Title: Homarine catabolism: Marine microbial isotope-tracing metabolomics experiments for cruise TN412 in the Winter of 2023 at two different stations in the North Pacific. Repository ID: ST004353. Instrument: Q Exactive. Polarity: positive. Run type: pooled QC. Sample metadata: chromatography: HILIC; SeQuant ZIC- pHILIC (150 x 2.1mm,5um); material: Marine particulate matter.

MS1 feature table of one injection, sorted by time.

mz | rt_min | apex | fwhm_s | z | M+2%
308.886 | 8.84 | 3.2e4 | 26 | - | -
140.082 | 8.86 | 1.4e5 | 6 | - | -
178.118 | 8.86 | 1.3e5 | 17 | - | -
119.069 | 8.86 | 1.2e5 | 147 | - | -
161.091 | 8.86 | 9.5e4 | 17 | - | -
113.000 | 8.86 | 6.8e4 | 16 | - | -
149.082 | 8.86 | 5.6e4 | 9 | - | -
179.093 | 8.86 | 4.5e4 | 5 | - | -
154.098 | 8.86 | 4.0e4 | 5 | - | -
129.102 | 8.86 | 3.3e4 | 20 | - | -
114.128 | 8.86 | 3.3e4 | 41 | - | -
99.067 | 8.86 | 3.2e4 | 5 | - | -
226.108 | 8.86 | 3.1e4 | 14 | - | -
67.042 | 8.87 | 3.1e4 | 8 | - | -
202.108 | 8.89 | 3.6e4 | 8 | - | -
198.113 | 8.90 | 3.3e4 | 17 | - | -
170.118 | 8.92 | 1.7e5 | 14 | - | -
206.139 | 8.92 | 8.6e4 | 18 | - | -
213.094 | 8.92 | 6.2e4 | 18 | - | -
402.882 | 8.92 | 5.7e4 | 36 | - | -
383.218 | 8.92 | 4.3e4 | 51 | - | -
213.124 | 8.92 | 3.4e4 | 72 | - | -
354.099 | 8.92 | 3.1e4 | 74 | - | -
174.113 | 8.93 | 1.4e5 | 24 | - | -
163.110 | 8.93 | 7.5e4 | 15 | - | -
112.175 | 8.93 | 4.4e4 | 21 | - | -
159.065 | 8.93 | 4.0e4 | 26 | - | -
130.159 | 8.95 | 8.4e4 | 139 | - | -
221.084 | 8.95 | 7.9e4 | 12 | - | -
530.816 | 8.95 | 3.6e4 | 20 | - | -
208.939 | 8.95 | 3.1e4 | 20 | - | -
286.148 | 8.97 | 4.7e4 | 17 | - | -
171.138 | 8.98 | 3.2e4 | 46 | - | -
105.074 | 9.00 | 1.2e5 | 127 | - | -
122.081 | 9.00 | 4.1e4 | 8 | - | -
325.088 | 9.01 | 9.6e4 | 11 | - | -
93.045 | 9.01 | 4.0e4 | 18 | - | -
285.145 | 9.03 | 2.9e5 | 18 | - | -
102.092 | 9.03 | 2.0e5 | 93 | - | -
175.042 | 9.03 | 2.0e5 | 13 | - | -
